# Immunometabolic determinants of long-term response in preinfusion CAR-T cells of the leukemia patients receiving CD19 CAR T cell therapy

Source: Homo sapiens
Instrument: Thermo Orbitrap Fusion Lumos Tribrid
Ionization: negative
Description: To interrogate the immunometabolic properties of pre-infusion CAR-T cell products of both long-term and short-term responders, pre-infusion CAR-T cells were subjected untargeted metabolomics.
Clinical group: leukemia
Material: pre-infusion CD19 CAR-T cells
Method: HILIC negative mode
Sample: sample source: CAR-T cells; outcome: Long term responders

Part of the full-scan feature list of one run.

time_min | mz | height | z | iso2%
0.03 | 249.9701 | 9.2e4 | - | -
0.04 | 115.0037 | 2.4e5 | - | -
0.04 | 139.9989 | 2.1e5 | - | -
0.04 | 99.0200 | 8.7e4 | - | -
0.04 | 237.9163 | 7.9e4 | - | -
0.04 | 78.9591 | 5.8e4 | - | -
0.04 | 182.0094 | 5.1e4 | - | -
0.04 | 88.9881 | 4.9e4 | - | -
0.04 | 173.0089 | 3.9e4 | - | -
0.04 | 169.0255 | 3.4e4 | - | -
0.04 | 136.0153 | 3.3e4 | - | -
0.04 | 165.0305 | 3.2e4 | - | -
0.04 | 240.8707 | 3.1e4 | - | -
0.04 | 262.8814 | 3.1e4 | - | -
0.04 | 136.9993 | 2.9e4 | - | -
0.05 | 72.0091 | 2.8e5 | - | -
0.05 | 129.0306 | 1.4e5 | - | -
0.05 | 316.8901 | 1.3e5 | 1 | -
0.05 | 121.0444 | 1.3e5 | - | -
0.05 | 202.4753 | 1.0e5 | - | -
0.05 | 85.0295 | 9.9e4 | - | -
0.05 | 132.8679 | 8.6e4 | - | -
0.05 | 202.1057 | 7.7e4 | - | -
0.05 | 243.9167 | 6.4e4 | - | -
0.05 | 239.9130 | 5.7e4 | - | -
0.05 | 109.0408 | 5.3e4 | - | -
0.05 | 202.0366 | 5.1e4 | - | -
0.05 | 290.0886 | 5.1e4 | - | -
0.05 | 201.6814 | 4.9e4 | - | -
0.05 | 168.0302 | 4.9e4 | - | -
0.05 | 272.8832 | 4.6e4 | - | -
0.05 | 284.8632 | 4.5e4 | - | -
0.05 | 146.0248 | 4.1e4 | - | -
0.05 | 142.0509 | 3.7e4 | - | -
0.05 | 278.9872 | 3.5e4 | - | -
0.05 | 315.8937 | 3.4e4 | - | -
0.05 | 101.9242 | 3.0e4 | - | -
0.05 | 96.0204 | 2.8e4 | - | -
0.05 | 120.0382 | 2.7e4 | - | -
0.06 | 202.0586 | 1.6e5 | - | -
